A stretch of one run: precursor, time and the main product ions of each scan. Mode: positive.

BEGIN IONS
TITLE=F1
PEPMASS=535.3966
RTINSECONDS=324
88.1060 2
88.1141 1
111.0840 3
135.1159 3
139.0728 1
155.0777 4
161.1290 1
181.0882 3
189.1341 2
193.1199 2
207.1394 32
235.1314 19
247.2289 2
253.1322 4
253.1458 10
412.1002 4
414.9545 2
535.3972 100
END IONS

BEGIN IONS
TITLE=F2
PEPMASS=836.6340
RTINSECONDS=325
59.0631 14
155.1058 17
293.2011 30
516.2962 40
563.3786 74
575.4761 21
629.4602 45
629.4885 22
651.5375 79
690.4719 35
785.5651 37
792.5172 100
801.5641 13
801.5922 13
END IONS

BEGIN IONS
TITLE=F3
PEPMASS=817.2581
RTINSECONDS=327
59.0640 5
59.0672 3
179.1051 13
219.1701 17
337.2651 3
339.2905 9
340.2974 3
363.2914 13
364.2955 5
454.3546 2
518.3376 4
688.3740 2
730.5189 28
730.5470 3
771.5804 8
799.5549 3
800.5272 31
805.5004 3
817.2490 100
END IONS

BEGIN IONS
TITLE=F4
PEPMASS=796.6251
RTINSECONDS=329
227.1292 4
413.2673 3
467.3659 5
467.3827 3
483.3673 6
491.3691 3
497.3459 4
505.3503 12
523.3626 5
573.4837 3
589.4709 2
589.4897 6
591.4965 7
601.5152 3
637.4656 6
743.5574 3
743.5771 6
761.5839 25
778.6126 3
779.5963 10
779.6443 5
796.6216 100
END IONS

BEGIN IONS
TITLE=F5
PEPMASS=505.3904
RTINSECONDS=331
59.0642 4
505.3875 100
END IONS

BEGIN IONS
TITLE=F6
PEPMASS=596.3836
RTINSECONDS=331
327.0804 6
383.1413 28
439.2031 53
495.2316 8
495.2615 36
495.2849 12
551.3159 57
551.3414 14
551.3661 2
596.3809 100
END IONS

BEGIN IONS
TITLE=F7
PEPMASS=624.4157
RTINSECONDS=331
74.0943 2
74.0999 4
235.2040 6
249.1893 4
337.2767 21
339.2870 9
351.2195 63
589.4819 97
606.5475 7
607.4365 37
607.4567 21
607.4909 27
624.4097 100
END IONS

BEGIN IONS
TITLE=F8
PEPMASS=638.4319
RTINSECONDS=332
88.1135 5
223.0515 3
271.2041 2
279.1148 3
335.1778 4
453.1223 6
509.1841 24
565.2493 17
621.3069 100
638.4295 19
END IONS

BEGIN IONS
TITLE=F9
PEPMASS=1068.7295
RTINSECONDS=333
309.2829 16
310.2811 2
1060.2086 5
1068.7249 100
END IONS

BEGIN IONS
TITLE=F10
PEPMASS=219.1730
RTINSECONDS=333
54.9877 4
71.9547 1
77.0399 2
98.9761 40
119.0817 1
119.0906 1
121.1025 12
133.0996 3
133.1061 1
145.1037 5
147.0716 1
149.0966 3
158.9972 5
159.0304 14
159.0780 3
159.1142 1
160.0908 3
161.0983 4
161.1342 3
203.1415 31
219.1738 100
END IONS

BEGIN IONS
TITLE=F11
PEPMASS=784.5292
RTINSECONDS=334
219.1741 100
469.3493 12
493.3334 10
511.3478 4
575.5267 4
599.4913 6
599.5159 4
749.5869 14
767.5896 8
784.5293 48
END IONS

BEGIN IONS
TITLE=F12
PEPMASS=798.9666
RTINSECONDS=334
227.1260 20
263.2348 11
391.2802 8
453.3391 17
465.3578 5
471.3392 7
481.3485 11
483.3648 100
489.3589 23
507.3673 80
509.3886 4
525.3723 7
575.4992 46
591.4951 18
605.4661 24
745.5854 64
745.6152 6
745.6437 4
747.6117 7
763.5997 71
780.5963 7
781.6155 33
END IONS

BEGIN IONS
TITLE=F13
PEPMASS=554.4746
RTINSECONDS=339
313.1681 15
314.1884 45
554.4800 100
END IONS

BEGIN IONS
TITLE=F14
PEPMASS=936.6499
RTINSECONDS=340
133.0835 1
177.1039 1
309.2801 23
335.3050 1
353.2989 1
459.2735 1
564.4493 1
801.6321 1
807.5491 1
865.6894 1
876.4894 1
883.6357 1
883.6937 1
919.6313 2
928.1384 13
928.6308 1
936.6538 100
END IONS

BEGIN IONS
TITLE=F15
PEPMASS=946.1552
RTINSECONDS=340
133.0869 1
221.1337 1
283.2642 13
284.2597 1
284.2730 2
309.2800 16
310.2853 1
419.2206 1
507.2787 1
547.4233 2
714.5756 2
937.6201 3
937.6528 10
946.1586 100
END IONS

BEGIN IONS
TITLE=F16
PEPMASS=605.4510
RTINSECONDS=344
59.0620 100
349.2373 81
END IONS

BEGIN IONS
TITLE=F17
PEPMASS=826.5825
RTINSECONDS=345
167.1066 3
309.2792 54
479.3300 10
493.2933 31
497.3819 26
519.3669 11
535.3592 32
535.3861 16
573.4907 28
573.5042 22
577.5250 6
589.4788 17
603.5089 23
605.4764 23
728.5382 100
773.6017 19
791.5994 33
791.6285 13
809.5381 79
818.0848 36
END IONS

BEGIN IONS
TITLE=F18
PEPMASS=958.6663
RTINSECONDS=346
133.0899 1
177.1093 2
291.2671 1
309.2778 22
419.2243 1
446.3686 1
564.4464 1
591.4464 1
608.4824 2
627.4385 1
683.4567 1
728.5236 1
729.5144 1
898.5008 2
905.6956 1
923.7061 2
950.1498 12
950.6447 1
958.6604 100
END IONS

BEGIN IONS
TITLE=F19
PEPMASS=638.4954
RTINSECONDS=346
223.0510 3
271.2089 3
279.1171 3
335.1777 5
365.2316 9
453.1245 6
509.1856 22
565.2438 16
621.3091 100
621.4745 8
638.4882 4
END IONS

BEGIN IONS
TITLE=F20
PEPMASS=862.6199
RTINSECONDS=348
264.2675 9
293.2131 2
409.2191 2
502.4997 4
520.5061 26
538.5220 4
552.3348 1
605.4597 2
677.5314 2
682.5594 2
745.4765 2
802.4692 1
802.5703 1
804.4899 2
804.5390 5
809.6229 2
827.5967 5
844.6082 31
845.5235 2
845.5511 3
845.6349 4
862.6240 100
END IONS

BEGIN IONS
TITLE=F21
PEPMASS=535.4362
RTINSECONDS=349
59.0616 6
71.0895 4
81.0762 3
147.1187 4
149.1293 10
165.0901 3
257.2007 3
257.2156 10
261.2138 13
335.2650 13
410.0854 6
419.2319 9
445.3712 2
477.3724 9
517.4178 33
518.2444 12
535.4373 100
END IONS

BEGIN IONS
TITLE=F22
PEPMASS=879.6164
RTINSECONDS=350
309.2741 2
476.3076 1
548.3976 2
576.5090 2
577.5192 2
578.5237 2
601.5248 1
602.4842 3
605.3976 1
606.5536 4
689.4613 3
754.5258 2
775.5697 2
819.4725 4
819.5264 4
819.5626 6
826.6241 2
848.4922 10
862.3408 4
862.4175 1
862.6487 2
879.6089 100
END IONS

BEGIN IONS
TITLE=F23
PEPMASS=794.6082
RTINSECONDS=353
184.0718 50
293.2119 25
465.3647 21
467.3728 50
478.3370 9
503.3448 9
505.3864 7
521.3441 100
577.5168 11
589.4617 7
603.5372 13
605.4758 71
611.4150 8
695.4801 5
699.2725 6
725.5795 8
741.5618 13
754.5251 11
759.5839 16
776.5745 5
776.6113 5
777.5878 33
END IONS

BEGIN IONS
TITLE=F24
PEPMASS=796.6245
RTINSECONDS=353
184.0734 3
227.1270 7
261.2177 3
279.2344 4
383.2397 2
463.3445 2
465.3605 3
467.3664 3
483.3679 20
505.3459 12
507.4094 2
509.3861 4
523.3628 31
573.4814 2
591.5001 23
609.5170 3
743.5875 4
761.5848 23
761.6170 6
779.5423 2
779.5956 32
796.6246 100
END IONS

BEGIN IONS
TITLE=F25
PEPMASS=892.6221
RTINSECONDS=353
175.0989 1
177.1105 2
265.2578 1
266.0400 2
309.2774 19
823.6559 1
839.6611 2
875.5447 1
884.1088 12
892.6282 100
END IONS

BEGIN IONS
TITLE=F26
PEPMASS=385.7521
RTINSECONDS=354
81.0334 2
86.0987 4
97.0641 4
109.0656 5
162.9490 2
163.0120 4
166.0607 2
293.1756 100
295.1914 18
321.2126 7
385.7563 35
END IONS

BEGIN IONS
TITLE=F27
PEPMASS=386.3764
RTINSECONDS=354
81.0741 2
86.0997 6
95.0893 2
97.0659 2
109.0706 3
124.9983 2
133.1013 2
135.1171 3
147.1138 5
147.1215 2
161.1298 10
163.0155 4
175.1482 3
243.2083 6
259.2404 2
261.2571 2
293.1782 69
294.1839 44
295.1997 16
296.2003 10
368.3331 5
369.3511 100
END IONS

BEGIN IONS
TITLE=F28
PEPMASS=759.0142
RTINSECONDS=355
125.0070 6
184.0743 69
185.0776 8
439.3429 6
476.3101 25
476.3320 6
478.3272 23
485.3406 26
523.4490 6
523.4700 4
573.4834 9
575.4887 7
617.5073 16
698.5089 10
699.4962 10
754.5294 3
759.0156 100
END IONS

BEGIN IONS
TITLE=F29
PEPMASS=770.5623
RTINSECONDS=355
162.9562 2
184.0734 16
467.3789 1
476.3054 1
479.3435 1
497.3597 1
507.3655 1
549.4919 2
587.4317 1
593.5187 1
711.4354 17
735.5490 1
735.5820 1
753.5814 2
754.5374 1
770.5629 100
END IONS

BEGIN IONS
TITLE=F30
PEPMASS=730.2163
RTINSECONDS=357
184.0731 100
185.0765 5
476.3101 3
544.5014 12
545.5022 2
571.4742 7
601.9484 2
668.4940 14
669.4787 3
670.5134 12
705.5447 10
705.5765 7
705.5893 3
705.6028 22
706.6086 2
727.5729 52
END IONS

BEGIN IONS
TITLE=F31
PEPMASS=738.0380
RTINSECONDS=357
83.0860 2
89.0580 1
133.0946 1
184.0726 23
185.0772 10
186.0732 1
186.0895 2
307.2641 7
309.2644 2
309.2806 6
425.3191 4
464.3256 8
476.3141 5
522.5373 7
549.4913 21
563.4682 2
638.2441 5
684.4427 12
720.5540 26
732.5468 2
738.0479 100
END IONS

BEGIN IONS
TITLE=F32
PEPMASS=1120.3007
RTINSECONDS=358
680.5012 5
721.4879 3
727.5577 8
727.5822 22
739.5839 11
754.5276 41
754.5488 19
754.5751 5
755.5626 11
780.5621 9
781.5483 15
1120.2950 100
END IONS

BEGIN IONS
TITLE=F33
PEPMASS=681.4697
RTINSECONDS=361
119.0834 26
119.0908 17
309.2811 10
509.1827 5
621.3182 18
663.9701 9
681.4756 100
END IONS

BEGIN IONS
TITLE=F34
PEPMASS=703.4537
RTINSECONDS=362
184.0713 28
372.0997 6
521.5019 5
643.2840 5
703.4520 100
END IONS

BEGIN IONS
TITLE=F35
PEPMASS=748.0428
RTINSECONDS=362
133.0870 5
184.0747 16
283.2609 51
284.2697 16
309.2813 79
310.2818 15
739.5247 30
739.5494 8
748.0401 100
END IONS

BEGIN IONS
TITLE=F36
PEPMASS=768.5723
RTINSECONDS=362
184.0744 11
185.0761 3
186.0789 3
439.3439 3
455.3739 2
477.3378 3
481.3604 2
549.4827 2
561.4211 2
589.4833 2
715.5349 4
733.5482 2
733.5861 4
750.5855 2
751.5546 2
751.6004 3
754.5220 3
758.5679 11
759.5720 24
760.5687 17
761.5878 3
768.5797 100
END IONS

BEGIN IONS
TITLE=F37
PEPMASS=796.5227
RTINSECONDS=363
162.9564 3
184.0730 3
227.1240 3
279.2342 1
465.3619 2
467.3917 7
481.3389 3
483.3599 10
491.3807 2
505.3472 7
505.3662 2
509.3786 2
522.3467 2
523.3617 16
533.3749 1
549.4896 2
591.4966 7
737.4514 21
761.5818 21
779.5972 20
779.6516 2
796.5221 100
END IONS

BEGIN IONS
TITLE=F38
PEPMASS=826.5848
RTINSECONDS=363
287.1412 1
309.2772 30
310.2669 1
375.1962 1
459.2769 1
511.3762 1
511.4081 1
535.3851 1
535.4036 1
551.3994 1
573.4813 1
575.4980 1
627.5367 4
641.5470 3
739.4579 2
773.6152 3
791.6210 3
809.5536 1
809.6168 1
818.0665 13
818.5750 2
826.5855 100
END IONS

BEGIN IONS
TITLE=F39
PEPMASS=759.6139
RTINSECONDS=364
86.0984 2
125.0003 6
184.0728 100
185.0758 36
757.1408 6
END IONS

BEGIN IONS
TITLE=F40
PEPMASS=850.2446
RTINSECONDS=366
266.9989 5
281.0493 15
309.2753 7
311.2958 5
341.0128 14
355.0678 38
371.0974 33
415.0351 2
415.3576 3
417.3734 9
429.0874 14
445.1185 17
503.1201 5
519.1422 9
797.5961 7
814.6064 4
815.1772 8
815.2120 19
818.5629 3
832.7065 12
832.7320 16
850.2492 100
END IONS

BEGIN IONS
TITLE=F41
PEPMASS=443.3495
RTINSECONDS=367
69.0739 24
137.0606 84
139.0752 51
167.0756 18
287.2761 97
305.2964 100
425.3365 89
END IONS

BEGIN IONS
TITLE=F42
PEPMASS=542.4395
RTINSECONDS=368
69.0703 2
95.0882 2
135.1145 4
225.0003 6
235.0316 4
243.1584 29
265.2479 6
269.1711 11
327.2558 5
355.2852 9
409.3307 69
437.3581 63
465.3831 5
507.3213 13
542.4402 100
END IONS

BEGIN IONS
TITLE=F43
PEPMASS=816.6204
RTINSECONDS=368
184.0728 13
630.5475 2
631.5518 9
758.5670 100
END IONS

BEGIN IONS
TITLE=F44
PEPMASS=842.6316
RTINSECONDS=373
184.0722 12
784.5810 100
842.6336 65
END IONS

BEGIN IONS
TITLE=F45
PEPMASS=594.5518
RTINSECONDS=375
59.0627 74
262.2574 47
275.1980 95
559.4315 17
576.5285 17
577.4418 100
END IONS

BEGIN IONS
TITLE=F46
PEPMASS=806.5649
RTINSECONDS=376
146.9824 1
601.5164 2
623.4951 13
747.4884 15
806.5634 100
END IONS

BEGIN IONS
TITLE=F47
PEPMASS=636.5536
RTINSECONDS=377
83.0873 10
100.1137 88
294.1690 25
319.1947 25
319.2133 9
320.1984 14
354.2616 3
376.2201 9
521.4500 12
521.4720 15
548.4794 4
576.3916 100
601.5162 77
618.5007 7
618.5227 94
618.5709 21
618.5992 7
619.3936 4
619.5258 20
END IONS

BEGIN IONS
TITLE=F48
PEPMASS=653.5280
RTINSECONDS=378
155.1096 4
201.1495 2
280.2367 2
337.2845 3
338.2737 5
339.2884 13
340.2946 8
353.2712 8
354.2642 6
355.2833 2
381.2963 4
463.3737 11
464.3806 37
478.3927 6
492.3745 13
547.4635 4
593.3705 3
617.5091 5
618.5178 100
636.5168 18
636.5424 8
653.5252 52
END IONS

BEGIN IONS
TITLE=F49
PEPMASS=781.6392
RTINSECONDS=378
464.3482 13
466.3553 11
467.3655 14
468.3773 9
482.3609 9
489.3568 9
490.3578 29
494.3884 8
507.3471 8
574.4899 23
576.5065 9
579.5468 13
598.4878 20
606.4774 7
722.4756 18
728.5637 6
728.5941 19
746.5925 50
764.5555 10
764.6018 18
764.6297 8
781.6289 100
END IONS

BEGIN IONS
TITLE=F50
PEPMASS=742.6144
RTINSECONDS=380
184.0731 25
601.5166 100
END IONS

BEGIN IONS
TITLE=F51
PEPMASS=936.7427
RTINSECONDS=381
277.2165 4
467.3665 3
507.4068 2
521.3452 2
587.4594 2
589.4839 16
591.4941 4
605.4769 5
607.4905 3
627.4630 10
645.4703 6
759.5724 3
767.6212 2
769.5865 3
783.6090 5
785.6374 3
801.6329 3
849.6859 2
865.6877 8
883.7007 34
901.7070 11
936.7437 100
END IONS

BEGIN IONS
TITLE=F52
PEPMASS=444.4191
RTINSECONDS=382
95.0868 6
107.0880 6
119.0926 5
121.1036 13
123.1158 8
147.1188 8
149.1359 18
161.1301 7
166.0883 4
185.1134 18
191.1769 35
203.1766 10
205.2020 9
215.1747 5
217.1953 17
219.2121 17
233.2251 5
257.2299 7
299.2685 6
409.3797 100
427.3920 57
444.4150 21
END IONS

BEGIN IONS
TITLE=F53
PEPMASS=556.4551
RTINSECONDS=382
133.0865 4
257.1729 20
258.2139 7
259.2141 5
265.2507 4
282.2047 4
283.2230 4
285.2046 13
313.2635 7
315.2829 5
339.2841 5
340.2892 5
341.2980 4
381.3012 40
409.3316 20
423.3399 5
451.3770 34
479.4038 5
520.4515 5
521.4465 96
539.4495 7
556.4615 100
END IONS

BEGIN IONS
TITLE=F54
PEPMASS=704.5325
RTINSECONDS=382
184.0725 22
563.5021 100
END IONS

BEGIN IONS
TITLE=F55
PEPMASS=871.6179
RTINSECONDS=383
184.0779 1
221.1387 4
309.2761 24
311.2964 13
409.3835 6
444.4240 4
758.5981 3
776.6167 3
784.5525 10
784.5900 13
789.5752 8
811.4761 5
853.6501 19
854.5931 16
863.0985 14
871.6139 100
END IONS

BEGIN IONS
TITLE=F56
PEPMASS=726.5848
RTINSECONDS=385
171.1023 1
227.1297 12
365.2721 2
411.3062 1
427.3040 5
435.3150 8
453.3224 24
455.3337 7
463.3389 3
481.3531 13
483.3671 11
491.3762 3
491.3941 2
509.3839 10
521.4520 25
585.5288 2
681.4699 3
691.5536 32
709.5336 1
709.5532 2
709.5755 2
726.5837 100
END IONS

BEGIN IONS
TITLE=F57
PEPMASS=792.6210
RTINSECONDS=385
184.0732 100
526.3259 3
605.5486 8
606.5480 12
607.5535 56
651.5284 17
734.5659 57
END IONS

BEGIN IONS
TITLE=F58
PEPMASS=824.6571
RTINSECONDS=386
227.1290 4
279.2311 3
493.3843 4
494.3887 3
495.3922 4
505.3485 7
507.3643 10
509.3863 12
511.3980 7
523.3622 13
525.3808 8
601.5173 6
617.5097 3
619.5236 13
747.5753 3
766.5562 4
766.5833 5
771.6087 9
789.6223 25
806.6340 3
807.6270 19
824.6508 100
END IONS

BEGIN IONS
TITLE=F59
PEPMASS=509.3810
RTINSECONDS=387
81.0689 1
95.0946 1
97.1036 2
97.1077 1
99.0794 1
113.0603 5
137.0542 3
147.1216 1
155.0700 15
171.1383 11
179.1018 2
189.1251 4
193.1145 1
207.1394 14
211.1281 3
235.1322 10
253.1442 8
367.2811 6
491.3775 11
509.3798 100
END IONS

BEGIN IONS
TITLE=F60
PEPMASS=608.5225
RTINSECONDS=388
139.0782 1
163.1468 4
277.2249 9
385.3423 8
429.3719 10
445.3635 40
446.3837 3
573.4790 2
591.4884 11
591.5084 2
608.5167 100
END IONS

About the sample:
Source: Homo sapiens
Sample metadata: material: white adipose tissue; method: positive ion mode; treatment: vehicle control (untreated)
Title: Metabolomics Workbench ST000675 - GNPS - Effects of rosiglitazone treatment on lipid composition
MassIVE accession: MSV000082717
